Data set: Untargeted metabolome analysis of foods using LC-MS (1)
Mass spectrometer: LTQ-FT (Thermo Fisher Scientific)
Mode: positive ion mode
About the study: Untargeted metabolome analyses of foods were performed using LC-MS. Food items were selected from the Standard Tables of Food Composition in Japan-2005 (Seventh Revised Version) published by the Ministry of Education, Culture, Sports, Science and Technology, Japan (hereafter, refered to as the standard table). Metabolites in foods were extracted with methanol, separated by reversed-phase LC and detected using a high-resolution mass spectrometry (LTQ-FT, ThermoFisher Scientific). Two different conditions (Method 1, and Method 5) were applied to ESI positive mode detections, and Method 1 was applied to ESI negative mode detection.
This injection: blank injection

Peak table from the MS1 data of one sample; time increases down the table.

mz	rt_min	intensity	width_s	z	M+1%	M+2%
1127.630	105.12	2.2e4	12	-	-	-
481.132	105.12	2.1e4	12	-	-	-
563.832	105.12	2.0e4	12	-	-	-
673.218	105.12	1.9e4	12	-	-	-
847.062	105.12	1.8e4	12	-	-	-
507.843	105.12	1.7e4	4	-	-	-
242.033	105.12	1.7e4	6	-	-	-
1125.866	105.12	1.7e4	10	-	-	-
518.461	105.12	1.7e4	12	-	-	-
846.066	105.12	1.6e4	12	-	-	-
613.689	105.12	1.6e4	13	-	-	-
518.835	105.12	1.6e4	12	-	-	-
394.574	105.12	1.6e4	14	-	-	-
362.347	105.12	1.4e4	4	-	-	-
615.789	105.12	1.4e4	10	-	-	-
483.070	105.12	1.4e4	12	-	-	-
424.924	105.12	1.3e4	11	-	-	-
483.720	105.12	1.2e4	12	-	-	-
674.480	105.12	1.2e4	9	-	-	-
520.712	105.12	1.2e4	10	-	-	-
561.632	105.12	1.2e4	12	-	-	-
671.961	105.12	1.1e4	12	-	-	-
495.810	105.12	1.1e4	9	-	-	-
609.743	105.12	1.1e4	6	-	-	-
519.584	105.12	1.1e4	9	2	70	-
516.230	105.12	1.0e4	10	-	-	-
562.509	105.12	1.0e4	12	-	-	-
564.717	105.12	1.0e4	16	-	-	-
450.503	105.12	1.0e4	12	-	-	-
841.122	105.12	9.6e3	12	-	-	-
1110.211	105.12	9.5e3	7	-	-	-
520.336	105.12	9.3e3	10	-	-	-
960.954	105.12	9.1e3	10	-	-	-
518.088	105.12	9.0e3	13	-	-	-
1118.864	105.12	8.7e3	12	-	-	-
1129.400	105.12	8.6e3	10	-	-	-
481.776	105.12	8.4e3	10	-	-	-
347.918	105.12	8.0e3	6	-	-	-
840.140	105.12	7.7e3	16	-	-	-
749.420	105.12	7.4e3	16	-	-	-
564.274	105.12	7.3e3	12	-	-	-
611.603	105.12	7.1e3	13	-	-	-
517.343	105.12	7.0e3	10	-	-	-
844.082	105.12	7.0e3	16	-	-	-
527.071	105.12	6.8e3	7	-	-	-
517.591	105.12	6.7e3	15	-	-	-
539.595	105.12	6.6e3	14	-	-	-
494.811	105.14	1.5e5	12	1	6	-
303.883	105.14	8.6e4	9	-	-	-
611.739	105.14	4.7e4	7	-	-	-
637.663	105.14	4.7e4	10	1	20	-
967.414	105.14	2.8e4	12	-	-	-
492.816	105.14	2.3e4	13	-	-	-
713.564	105.14	1.3e4	12	1	30	-
424.931	105.14	1.3e4	10	-	-	-
687.640	105.14	1.2e4	6	-	-	-
635.668	105.14	1.2e4	9	-	-	-
678.690	105.14	1.2e4	6	-	-	-
451.814	105.14	1.2e4	6	-	-	-
1353.989	105.14	1.1e4	12	-	-	-
1343.873	105.14	1.1e4	13	-	-	-
1348.911	105.14	9.5e3	14	-	-	-
345.860	105.14	9.4e3	7	-	-	-
227.983	105.14	9.3e3	6	-	-	-
587.687	105.14	8.5e3	10	-	-	-
502.189	105.14	7.8e3	13	-	-	-
521.735	105.14	7.2e3	12	-	-	-
533.768	105.14	6.7e3	9	-	-	-
306.892	105.14	6.5e3	12	-	-	-
479.275	105.14	6.3e3	7	-	-	-
182.985	105.17	4.1e4	9	-	-	-
613.789	105.17	3.5e4	13	-	-	-
224.011	105.17	3.5e4	10	-	-	-
690.510	105.17	3.5e4	10	-	-	-
750.201	105.17	3.2e4	12	-	-	-
748.640	105.17	2.6e4	12	-	-	-
747.085	105.17	2.5e4	12	-	-	-
561.194	105.17	2.5e4	13	-	-	-
370.835	105.17	2.4e4	10	-	-	-
610.565	105.17	2.0e4	12	-	-	-
552.411	105.17	1.9e4	12	-	-	-
675.747	105.17	1.8e4	13	-	-	-
424.936	105.17	1.7e4	12	-	-	-
394.584	105.17	1.6e4	12	-	-	-
394.581	105.17	1.6e4	10	-	-	-
839.160	105.17	1.6e4	12	-	-	-
482.099	105.17	1.3e4	10	-	-	-
479.849	105.17	1.3e4	13	-	-	-
845.073	105.17	1.3e4	14	-	-	-
751.768	105.17	1.2e4	12	-	-	-
460.347	105.17	1.1e4	15	-	-	-
448.817	105.17	1.1e4	10	-	-	-
966.115	105.17	1.0e4	14	-	-	-
560.756	105.17	1.0e4	13	-	-	-
480.490	105.17	9.8e3	12	-	-	-
368.277	105.17	9.2e3	9	-	-	-
559.448	105.17	8.8e3	17	-	-	-
480.169	105.17	8.2e3	12	-	-	-
559.884	105.17	7.9e3	10	-	-	-
480.811	105.17	7.4e3	15	-	-	-
730.565	105.17	6.9e3	7	-	-	-
750.984	105.17	6.8e3	16	-	-	-
451.068	105.17	6.4e3	12	-	-	-
287.396	105.17	6.3e3	9	-	-	-
448.258	105.17	6.2e3	16	-	-	-
789.152	105.19	1.4e4	18	-	-	-
552.420	105.19	1.3e4	16	-	-	-
518.740	105.19	1.0e4	12	-	-	-
920.672	105.19	7.8e3	24	-	-	-
301.888	105.19	7.6e3	9	-	-	-
324.207	105.19	6.7e3	53	-	-	-
282.910	105.19	6.7e3	7	-	-	-
520.736	105.21	4.7e4	13	1	6	-
182.985	105.21	3.1e4	13	-	-	-
739.488	105.21	1.2e4	14	-	-	-
690.521	105.24	1.5e4	12	-	-	-
570.712	105.24	1.3e4	15	-	-	-
613.809	105.24	1.1e4	5	-	-	-
394.591	105.24	8.0e3	12	-	-	-
512.822	105.24	7.0e3	21	-	-	-
453.785	105.26	3.0e4	21	-	-	-
282.910	105.26	6.3e3	8	-	-	-
596.636	105.29	1.8e4	21	1	22	-
471.795	105.29	1.1e4	36	-	-	-
451.789	105.29	7.3e3	13	-	-	-
424.941	105.29	6.5e3	22	-	-	-
546.661	105.29	6.4e3	11	-	-	-
690.490	105.34	9.8e3	11	-	-	-
280.867	105.34	7.2e3	27	-	-	-
479.709	105.37	1.3e4	23	-	-	-
497.720	105.40	6.7e3	27	-	-	-
613.806	105.45	6.8e3	8	-	-	-
